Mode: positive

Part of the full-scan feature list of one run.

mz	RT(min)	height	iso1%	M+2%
117.960	9.05	8.5e1	-	-
184.986	9.05	6.4e1	-	-
186.960	9.06	4.2e1	-	-
267.122	9.10	5.4e1	-	-
323.038	9.11	6.0e1	24	-
112.016	9.11	3.6e1	-	-
489.261	9.11	3.3e1	-	-
387.177	9.13	8.0e2	29	-
418.221	9.13	1.6e2	-	-
474.247	9.13	1.4e2	-	-
121.065	9.13	1.4e2	-	-
105.070	9.13	8.6e1	-	-
488.265	9.13	5.2e1	-	-
432.242	9.13	4.7e1	-	-
466.223	9.15	1.2e2	-	-
140.992	9.22	6.1e1	-	-
141.958	9.23	4.5e1	-	-
112.017	9.27	4.1e1	-	-
158.962	9.46	6.5e1	-	-
140.955	9.59	4.1e1	-	-
139.991	9.59	3.3e1	-	-
145.955	9.61	6.1e1	-	-
139.987	9.66	3.9e1	-	-
140.951	9.73	3.5e1	-	-
101.010	9.78	5.1e1	-	-
141.958	9.91	4.4e1	-	-
243.885	9.93	3.2e1	-	-
140.992	9.95	5.7e1	-	-
111.018	10.02	1.4e2	-	-
133.977	10.03	4.3e1	-	-
141.960	10.07	5.0e1	-	-
100.012	10.24	6.2e1	-	-
111.018	10.29	1.5e2	-	-
112.016	10.29	6.6e1	-	-
101.508	10.29	5.3e1	-	-
140.955	10.37	3.4e1	-	-
111.018	10.49	1.2e2	-	-
112.016	10.49	5.4e1	-	-
243.886	10.61	3.2e1	-	-
184.987	10.75	5.9e1	-	-
140.995	10.78	4.0e1	-	-
186.968	10.80	3.9e1	-	-
158.962	10.82	4.7e1	-	-
138.979	10.92	5.7e1	-	-
139.987	11.00	3.5e1	-	-
111.018	11.09	1.1e2	-	-
112.016	11.09	4.5e1	-	-
145.958	11.14	4.8e1	-	-
243.885	11.24	3.6e1	-	-
111.018	11.26	1.1e2	-	-
139.988	11.26	3.7e1	-	-
140.994	11.46	5.0e1	-	-
117.963	11.53	6.3e1	-	-
139.985	11.68	3.5e1	-	-
141.960	11.75	3.6e1	-	-
139.990	11.75	3.1e1	-	-
184.986	11.84	5.5e1	-	-
243.883	11.89	3.8e1	-	-
140.991	11.94	6.1e1	-	-
440.361	11.94	3.3e1	-	-
243.887	11.99	3.4e1	-	-
111.018	12.02	1.3e2	-	-
139.988	12.13	3.4e1	-	-
145.956	12.16	5.8e1	-	-
101.966	12.28	4.3e1	-	-
141.958	12.30	3.6e1	-	-
184.985	12.31	5.1e1	-	-
243.883	12.33	3.7e1	22	-
138.980	12.38	6.3e1	-	-
140.995	12.43	4.9e1	-	-
141.959	12.43	3.3e1	-	-
243.888	12.47	3.7e1	-	-
371.103	12.48	5.1e1	-	-
184.984	12.48	4.9e1	19	-
112.016	12.50	4.6e1	-	-
139.987	12.50	3.4e1	-	-
149.024	12.52	5.4e1	-	-
279.162	12.52	3.2e1	-	-
138.979	12.77	6.5e1	-	-
243.886	12.79	3.6e1	-	-
140.995	12.81	4.6e1	-	-
139.989	12.82	3.2e1	-	-
111.018	12.87	1.1e2	-	-
100.508	12.89	2.7e2	-	-
113.964	12.91	3.9e1	-	-
140.992	12.94	5.5e1	-	-
243.883	13.09	3.8e1	17	-
184.986	13.23	5.1e1	16	-
138.979	13.28	6.2e1	-	-
112.016	13.35	7.0e1	-	-
140.993	13.47	4.8e1	-	-
101.966	13.49	3.3e1	-	-
243.881	13.50	3.5e1	-	-
133.975	13.52	3.9e1	-	-
101.507	13.62	5.0e1	-	-
746.559	13.76	6.3e1	-	-
113.966	13.76	3.1e1	-	-
112.016	13.77	5.9e1	-	-
140.993	13.79	4.9e1	-	-
703.529	13.81	3.5e1	-	-
117.962	13.84	3.8e1	-	-
133.977	13.84	3.1e1	-	-
614.483	13.91	6.2e1	-	-
111.018	13.94	1.5e2	-	-
112.017	13.94	7.3e1	-	-
570.459	13.96	6.6e1	37	-
526.430	13.98	5.0e1	-	-
445.120	14.01	1.3e2	48	-
463.131	14.01	7.7e1	-	-
482.407	14.01	3.2e1	-	-
297.085	14.03	4.7e1	-	-
145.956	14.05	4.4e1	-	-
702.536	14.06	7.8e1	-	-
143.962	14.06	7.8e1	-	-
658.513	14.11	6.8e1	-	-
140.996	14.23	3.2e1	-	-
482.399	14.30	4.3e1	-	-
117.961	14.32	4.1e1	-	-
182.963	14.37	4.5e1	-	-
111.018	14.44	8.1e1	-	-
182.960	14.47	3.6e1	-	-
526.432	14.56	3.6e1	-	-
184.985	14.71	3.2e1	-	-
270.276	14.78	8.5e1	-	-
282.277	14.83	5.1e1	-	-
101.010	15.03	3.4e1	-	-
100.012	15.07	4.8e1	-	-
133.977	15.07	4.1e1	-	-
113.965	15.07	3.6e1	-	-
184.987	15.07	3.3e1	-	-
115.965	15.08	1.1e2	-	-
101.508	15.12	3.7e1	-	-
117.961	15.15	4.8e1	-	-
133.974	15.19	3.9e1	-	-
138.979	15.22	5.0e1	-	-
143.961	15.24	6.5e1	-	-
184.986	15.25	3.7e1	-	-
371.102	15.29	2.1e2	-	-
554.181	15.29	2.1e2	38	30
568.191	15.29	1.2e2	58	29
243.885	15.29	6.9e1	-	-
537.150	15.29	6.7e1	-	-
519.135	15.29	6.5e1	-	-
182.963	15.29	5.8e1	-	-
182.960	15.34	5.2e1	-	-
117.961	15.34	4.3e1	-	-
245.881	15.34	3.5e1	-	-
111.018	15.37	1.3e2	-	-
140.990	15.41	3.6e1	-	-
271.272	15.46	6.7e2	-	-
256.267	15.46	5.0e1	-	-
112.016	15.46	3.5e1	-	-
391.287	15.56	3.3e1	-	-
484.407	15.58	5.6e1	-	-
614.484	15.63	3.1e1	-	-
338.341	15.66	3.0e2	23	-
384.346	15.66	2.2e2	30	-
271.275	15.70	4.5e1	-	-
111.017	15.71	5.2e1	-	-
526.429	15.76	3.1e1	-	-
243.887	15.85	4.8e1	-	-
284.294	15.93	2.0e2	20	-
243.884	15.95	4.3e1	-	-
536.162	15.97	3.6e1	-	-
111.020	15.99	5.2e1	-	-
310.310	16.00	2.8e2	26	-
149.933	16.12	3.1e1	-	-
111.018	16.12	3.0e1	-	-
336.327	16.15	8.6e1	-	-
102.090	16.22	3.9e1	-	-
628.198	16.26	6.6e1	-	-
101.070	16.53	2.0e2	-	-
610.184	16.80	7.0e1	52	39
536.167	16.94	1.4e2	55	-
226.179	17.01	3.2e1	-	-
338.339	17.02	2.3e2	34	-
228.197	17.04	8.8e1	-	-
102.090	17.58	6.2e1	-	-
102.128	17.60	4.1e1	-	-
102.093	17.63	5.8e1	-	-
226.952	17.72	8.4e1	-	-
430.912	17.72	3.8e1	-	-
446.886	17.77	3.3e1	-	-
147.954	17.80	8.7e1	-	-
100.508	17.82	6.7e2	-	-
139.988	17.82	3.5e2	-	-
138.979	17.82	2.9e2	-	-
133.976	17.82	2.2e2	-	-
101.508	17.82	1.3e2	-	-
101.011	17.82	1.1e2	-	-
118.964	17.82	5.6e1	-	-
306.894	17.84	1.3e2	-	-
100.013	17.84	1.2e2	-	-
110.977	17.84	6.1e1	-	-
153.962	17.84	5.2e1	-	-
105.958	17.84	3.9e1	-	-
154.968	17.86	1.6e2	-	-
137.966	17.86	1.3e2	-	-
112.016	17.86	9.4e1	-	-
178.992	17.86	5.6e1	-	-
155.972	17.86	4.2e1	-	-
111.521	17.86	4.0e1	-	-
230.874	17.86	3.5e1	-	-
140.953	17.87	1.8e2	-	-
108.963	17.87	7.2e1	-	-
225.891	17.87	3.4e1	-	-
135.970	17.87	3.0e1	-	-
141.958	17.91	5.1e2	-	-
112.959	17.91	1.0e2	-	-
126.970	17.91	3.9e1	-	-
363.788	17.91	3.8e1	-	-
258.882	17.92	1.3e2	-	-
142.965	17.92	7.7e1	-	-
270.887	17.92	6.2e1	-	-
136.462	17.92	3.7e1	-	-
113.962	17.94	4.4e2	-	-
186.958	17.94	2.7e2	-	-
246.862	17.94	1.1e2	-	-
453.785	17.94	9.6e1	-	-
287.888	17.94	6.8e1	-	-
260.879	17.94	6.5e1	-	-
263.866	17.94	6.0e1	-	-
111.971	17.94	5.7e1	-	-
275.891	17.94	4.2e1	-	-
494.811	17.94	3.3e1	-	-
406.779	17.94	3.3e1	-	-
114.970	17.96	1.1e2	-	-
246.866	17.96	1.1e2	-	-
408.785	17.96	9.6e1	-	-
131.974	17.96	3.3e1	-	-
512.825	17.96	3.0e1	-	-
159.968	17.97	9.3e1	16	-
262.862	17.97	5.8e1	-	-
158.960	17.99	4.6e2	-	-
128.952	17.99	1.2e2	-	-
298.857	17.99	6.1e1	-	-
156.967	17.99	5.2e1	-	-
451.786	17.99	4.6e1	-	-
155.000	17.99	3.3e1	-	-
449.780	17.99	3.3e1	-	-
149.955	17.99	3.2e1	-	-
413.792	17.99	3.2e1	-	-
117.936	18.01	8.3e1	-	-
182.976	18.01	8.2e1	-	-
302.857	18.01	7.8e1	-	-
480.691	18.01	4.8e1	-	-
289.885	18.01	3.6e1	-	-
130.967	18.03	1.2e2	-	-
256.861	18.03	5.4e1	-	-
447.763	18.03	3.8e1	-	-
439.753	18.04	3.7e1	-	-
521.683	18.04	3.2e1	-	-
446.761	18.04	3.0e1	-	-
259.855	18.06	7.0e1	-	-
300.862	18.06	5.9e1	-	-
276.866	18.06	3.4e1	-	-
403.747	18.06	3.1e1	-	-
401.751	18.06	3.0e1	-	-
301.856	18.08	6.3e1	-	-
257.851	18.08	6.0e1	-	-
443.763	18.09	3.5e1	-	-
256.855	18.11	4.9e1	-	-
441.756	18.11	3.0e1	-	-
140.952	18.20	4.0e1	-	-
302.858	18.30	3.5e1	-	-
140.995	18.40	6.3e1	-	-
128.955	18.57	3.4e1	-	-
154.971	18.60	3.0e1	-	-
186.964	18.64	1.0e2	-	-
154.967	18.67	3.1e1	-	-
186.957	18.71	8.4e1	-	-
114.964	18.71	3.4e1	-	-
140.996	18.74	6.9e1	-	-
142.992	18.74	3.3e1	-	-
154.970	18.86	3.5e1	-	-
114.959	18.94	3.7e1	-	-
154.967	18.99	3.1e1	-	-
139.989	19.06	4.6e1	-	-
145.954	19.15	1.3e2	-	-
186.956	19.25	7.1e1	-	-
